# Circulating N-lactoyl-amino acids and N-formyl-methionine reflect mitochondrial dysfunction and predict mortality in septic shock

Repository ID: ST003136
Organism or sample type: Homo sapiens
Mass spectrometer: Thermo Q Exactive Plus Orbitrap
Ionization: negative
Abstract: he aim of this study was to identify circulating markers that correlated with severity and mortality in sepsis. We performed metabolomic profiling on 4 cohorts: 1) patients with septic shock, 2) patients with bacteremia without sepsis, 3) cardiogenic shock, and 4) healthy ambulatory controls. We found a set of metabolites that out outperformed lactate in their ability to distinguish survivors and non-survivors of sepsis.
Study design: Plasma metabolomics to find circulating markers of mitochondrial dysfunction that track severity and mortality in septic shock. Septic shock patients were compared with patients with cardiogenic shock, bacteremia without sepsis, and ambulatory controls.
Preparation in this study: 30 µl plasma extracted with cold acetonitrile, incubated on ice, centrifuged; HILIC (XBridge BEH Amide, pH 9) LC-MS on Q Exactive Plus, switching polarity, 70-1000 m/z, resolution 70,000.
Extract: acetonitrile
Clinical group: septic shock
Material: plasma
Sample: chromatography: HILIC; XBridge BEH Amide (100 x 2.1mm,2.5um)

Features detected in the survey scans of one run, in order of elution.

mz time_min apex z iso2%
110.025 1.87 3.9e4 - -
397.208 1.87 3.6e4 - -
124.040 1.87 3.3e4 - -
197.808 1.87 3.2e4 - -
242.083 1.87 2.9e4 - -
223.985 1.87 2.9e4 - -
243.056 1.89 5.7e5 1 4
170.068 1.89 2.9e5 - -
481.281 1.89 2.8e5 - -
156.024 1.89 2.4e5 - -
233.064 1.89 1.2e5 - -
211.084 1.89 1.0e5 - -
212.037 1.89 9.5e4 - -
132.900 1.89 4.9e4 - -
199.018 1.89 4.7e4 - -
133.051 1.89 4.3e4 - -
536.245 1.89 3.9e4 - -
255.160 1.89 3.3e4 - -
465.312 1.89 3.3e4 - -
87.006 1.89 3.1e4 - -
820.600 1.89 3.0e4 - -
398.124 1.89 2.8e4 - -
211.030 1.91 2.3e5 - -
108.020 1.91 1.2e5 - -
124.052 1.91 9.4e4 - -
286.116 1.91 6.9e4 - -
405.211 1.91 6.2e4 - -
231.160 1.91 6.2e4 - -
556.248 1.91 6.1e4 - -
325.059 1.91 3.2e4 - -
389.044 1.93 2.9e5 - -
168.981 1.93 1.3e5 - -
391.041 1.93 1.2e5 - -
122.036 1.93 9.1e4 - -
367.038 1.93 6.7e4 - -
175.025 1.93 6.4e4 - -
208.042 1.93 5.2e4 - -
153.019 1.93 4.7e4 - -
285.125 1.93 4.6e4 - -
213.017 1.93 4.5e4 - -
267.114 1.93 4.2e4 - -
112.040 1.93 3.7e4 - -
275.187 1.93 3.6e4 - -
603.223 1.93 3.0e4 - -
112.052 1.95 2.5e5 - -
205.044 1.95 2.5e5 - -
329.115 1.95 2.0e5 1 -
311.104 1.95 1.8e5 1 -
434.291 1.95 1.6e5 - -
206.045 1.95 1.3e5 - -
520.272 1.95 1.2e5 1 -
347.125 1.95 8.6e4 - -
83.037 1.95 4.1e4 - -
215.015 1.95 4.1e4 - -
143.035 1.95 4.1e4 - -
394.125 1.95 4.0e4 - -
100.986 1.95 3.6e4 - -
227.129 1.95 3.0e4 - -
181.010 1.95 2.8e4 - -
463.307 1.97 8.8e5 1 -
161.046 1.97 1.9e5 - -
392.289 1.97 1.8e5 - -
167.837 1.97 1.2e5 - -
169.834 1.97 1.2e5 - -
222.040 1.97 1.0e5 - -
462.242 1.97 8.8e4 - -
383.102 1.97 8.5e4 - -
125.900 1.97 8.1e4 - -
171.832 1.97 6.2e4 - -
155.033 1.97 4.9e4 - -
271.094 1.97 4.9e4 - -
197.022 1.97 4.7e4 - -
187.098 1.97 4.6e4 - -
250.109 1.97 4.5e4 - -
160.040 1.97 4.4e4 - -
136.991 1.97 4.1e4 - -
158.871 1.97 3.7e4 - -
134.047 1.97 3.3e4 - -
183.066 1.97 3.3e4 - -
120.038 1.97 3.1e4 - -
284.101 1.97 3.0e4 - -
241.040 1.97 3.0e4 - -
189.041 1.97 2.9e4 - -
179.035 1.99 5.0e5 1 -
197.043 1.99 1.2e5 - -
300.200 1.99 1.1e5 - -
224.037 1.99 3.4e4 - -
122.976 1.99 3.4e4 - -
382.159 1.99 2.9e4 - -
168.053 2.01 2.9e5 - -
221.067 2.01 1.7e5 - -
242.176 2.01 1.6e5 - -
583.256 2.01 7.3e4 - -
215.093 2.01 6.3e4 - -
186.077 2.01 5.3e4 - -
218.049 2.01 4.2e4 - -
361.104 2.01 3.7e4 - -
147.045 2.03 1.8e5 - -
173.046 2.03 1.6e5 - -
210.104 2.03 1.5e5 - -
200.129 2.03 1.3e5 - -
125.036 2.03 1.1e5 - -
163.051 2.03 9.1e4 - -
117.046 2.03 7.9e4 - -
127.076 2.03 5.1e4 - -
123.056 2.03 4.0e4 - -
145.041 2.03 3.8e4 - -
241.217 2.03 3.2e4 - -
114.999 2.03 3.1e4 - -
506.191 2.05 2.6e5 1 85
434.992 2.05 9.3e4 - -
432.994 2.05 8.2e4 - -
242.970 2.05 6.7e4 - -
80.914 2.05 4.5e4 - -
435.295 2.05 4.0e4 - -
132.997 2.05 3.8e4 - -
209.014 2.05 3.8e4 - -
225.113 2.05 3.7e4 - -
99.926 2.05 3.1e4 - -
331.130 2.07 6.8e5 1 -
222.765 2.07 3.3e5 - -
224.763 2.07 2.3e5 - -
303.681 2.07 1.4e5 - -
514.236 2.07 5.3e4 - -
512.239 2.07 5.0e4 - -
93.035 2.07 4.9e4 - -
240.972 2.07 4.9e4 - -
510.316 2.07 3.5e4 - -
135.020 2.07 2.9e4 - -
391.286 2.09 6.5e5 - -
451.307 2.09 5.7e5 1 6
267.988 2.09 2.3e5 - -
167.852 2.09 2.3e5 - -
181.842 2.09 2.1e5 - -
220.767 2.09 1.3e5 - -
602.196 2.09 1.3e5 - -
429.049 2.09 1.3e5 - -
427.051 2.09 1.2e5 - -
600.198 2.09 1.2e5 1 -
151.040 2.09 1.0e5 - -
248.768 2.09 9.3e4 - -
305.679 2.09 7.9e4 - -
250.766 2.09 7.1e4 - -
249.977 2.09 6.9e4 - -
527.221 2.09 5.7e4 - -
182.840 2.09 5.4e4 - -
543.233 2.09 5.3e4 - -
246.770 2.09 4.9e4 - -
270.125 2.09 4.6e4 - -
255.965 2.09 4.6e4 - -
331.655 2.09 4.0e4 - -
329.124 2.09 3.9e4 - -
302.680 2.09 3.7e4 - -
239.093 2.09 3.5e4 - -
329.657 2.09 3.4e4 - -
244.932 2.09 3.0e4 - -
543.298 2.09 3.0e4 - -
211.107 2.09 2.9e4 - -
493.108 2.09 2.9e4 - -
169.850 2.11 3.4e5 - -
243.766 2.11 1.5e5 - -
663.165 2.11 8.3e4 - -
461.082 2.11 8.3e4 - -
78.916 2.11 7.3e4 - -
463.080 2.11 6.9e4 - -
245.764 2.11 6.9e4 - -
241.768 2.11 6.6e4 - -
247.979 2.11 6.6e4 - -
270.928 2.11 6.0e4 - -
659.299 2.11 5.5e4 - -
253.967 2.11 4.9e4 - -
160.922 2.11 4.2e4 - -
441.031 2.11 4.2e4 - -
254.970 2.11 4.1e4 - -
443.028 2.11 4.0e4 - -
479.148 2.11 3.9e4 - -
252.972 2.11 3.6e4 - -
529.219 2.11 3.4e4 - -
393.292 2.11 3.3e4 - -
377.603 2.11 3.1e4 - -
115.004 2.13 3.9e5 - -
205.901 2.13 1.6e5 - -
300.683 2.13 1.2e5 - -
177.870 2.13 6.6e4 - -
525.223 2.13 3.4e4 - -
160.843 2.15 4.2e5 - -
298.687 2.15 2.5e5 - -
296.689 2.15 2.3e5 - -
162.841 2.15 2.1e5 - -
158.845 2.15 1.9e5 - -
198.799 2.15 1.8e5 - -
220.894 2.15 1.1e5 - -
216.898 2.15 1.0e5 - -
176.850 2.15 9.4e4 - -
294.691 2.15 9.2e4 - -
228.954 2.15 8.4e4 - -
196.801 2.15 8.0e4 - -
207.899 2.15 8.0e4 - -
226.956 2.15 7.1e4 - -
657.302 2.15 6.8e4 - -
